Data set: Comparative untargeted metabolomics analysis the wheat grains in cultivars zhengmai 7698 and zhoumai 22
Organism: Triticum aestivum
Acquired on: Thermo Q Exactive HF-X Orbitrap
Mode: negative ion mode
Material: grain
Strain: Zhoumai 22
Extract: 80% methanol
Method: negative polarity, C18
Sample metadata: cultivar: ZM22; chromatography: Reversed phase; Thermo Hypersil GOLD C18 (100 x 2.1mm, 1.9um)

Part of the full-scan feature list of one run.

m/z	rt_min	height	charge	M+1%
501.938	1.31	3.4e6	-	-
503.935	1.31	3.0e6	-	-
259.932	1.31	2.8e6	-	-
176.042	1.31	2.8e6	-	-
154.927	1.31	2.8e6	-	-
708.121	1.31	2.7e6	-	-
220.032	1.31	2.6e6	-	-
319.934	1.31	2.4e6	-	-
316.012	1.31	2.3e6	-	-
513.870	1.31	2.2e6	-	-
280.036	1.31	2.1e6	-	-
710.119	1.31	2.1e6	-	-
318.976	1.31	2.0e6	-	-
517.864	1.31	2.0e6	-	-
575.019	1.31	1.9e6	-	-
269.088	1.31	1.8e6	-	-
330.984	1.31	1.6e6	-	-
259.013	1.31	1.5e6	-	-
495.008	1.31	1.4e6	-	-
129.018	1.32	7.0e6	-	-
171.006	1.32	6.1e6	-	-
219.978	1.32	5.8e6	-	-
193.815	1.32	4.1e6	-	-
247.059	1.32	4.0e6	-	-
403.149	1.32	4.0e6	-	-
300.049	1.32	3.8e6	-	-
293.099	1.32	3.5e6	-	-
367.065	1.32	3.4e6	-	-
110.984	1.32	3.1e6	-	-
261.038	1.32	3.0e6	-	-
231.027	1.32	2.9e6	-	-
283.067	1.32	2.9e6	-	-
281.979	1.32	2.9e6	-	-
255.072	1.32	2.4e6	-	-
221.975	1.32	2.4e6	-	-
389.133	1.32	2.2e6	-	-
259.022	1.32	2.0e6	-	-
246.986	1.32	1.9e6	-	-
266.088	1.32	1.8e6	-	-
313.125	1.32	1.8e6	-	-
162.040	1.32	1.7e6	-	-
452.153	1.32	1.7e6	-	-
134.033	1.32	1.5e6	-	-
430.002	1.32	1.4e6	-	-
317.055	1.32	1.4e6	-	-
236.046	1.32	1.4e6	-	-
583.128	1.33	9.1e6	1	21
379.101	1.33	9.0e6	-	-
218.026	1.33	8.4e6	-	-
355.088	1.33	6.1e6	1	17
280.026	1.33	5.6e6	-	-
319.091	1.33	5.0e6	-	-
124.990	1.33	4.0e6	-	-
279.048	1.33	3.8e6	-	-
250.093	1.33	3.5e6	-	-
176.935	1.33	3.4e6	-	-
273.038	1.33	3.2e6	-	-
220.022	1.33	3.1e6	-	-
211.082	1.33	2.9e6	-	-
244.067	1.33	2.1e6	-	-
228.064	1.33	2.1e6	-	-
182.996	1.33	1.9e6	-	-
105.018	1.33	1.9e6	-	-
422.143	1.33	1.8e6	-	-
102.055	1.33	1.7e6	-	-
337.054	1.33	1.5e6	-	-
457.120	1.33	1.5e6	-	-
277.033	1.33	1.5e6	-	-
189.051	1.33	1.4e6	-	-
516.162	1.33	1.3e6	-	-
175.046	1.33	8.6e6	-	-
225.061	1.33	8.4e6	-	-
168.980	1.33	8.4e6	-	-
154.044	1.33	8.2e6	-	-
271.049	1.33	7.7e6	-	-
219.098	1.33	7.1e6	-	-
606.074	1.33	6.7e6	-	-
307.115	1.33	4.2e6	-	-
381.099	1.33	4.0e6	-	-
132.040	1.33	3.7e6	-	-
176.056	1.33	3.4e6	-	-
338.066	1.33	3.3e6	-	-
118.050	1.33	3.2e6	-	-
343.124	1.33	2.9e6	-	-
260.089	1.33	2.0e6	-	-
163.060	1.33	1.8e6	-	-
325.077	1.33	1.5e6	-	-
203.067	1.33	1.5e6	-	-
328.125	1.33	1.5e6	-	-
162.076	1.34	9.5e6	-	-
615.067	1.34	9.0e6	-	-
227.077	1.34	4.7e6	-	-
193.013	1.34	4.6e6	-	-
494.165	1.34	4.3e6	-	-
513.123	1.34	4.1e6	-	-
114.030	1.34	3.9e6	-	-
256.059	1.34	3.7e6	-	-
228.054	1.34	2.9e6	-	-
560.147	1.34	2.4e6	-	-
179.019	1.34	1.5e6	-	-
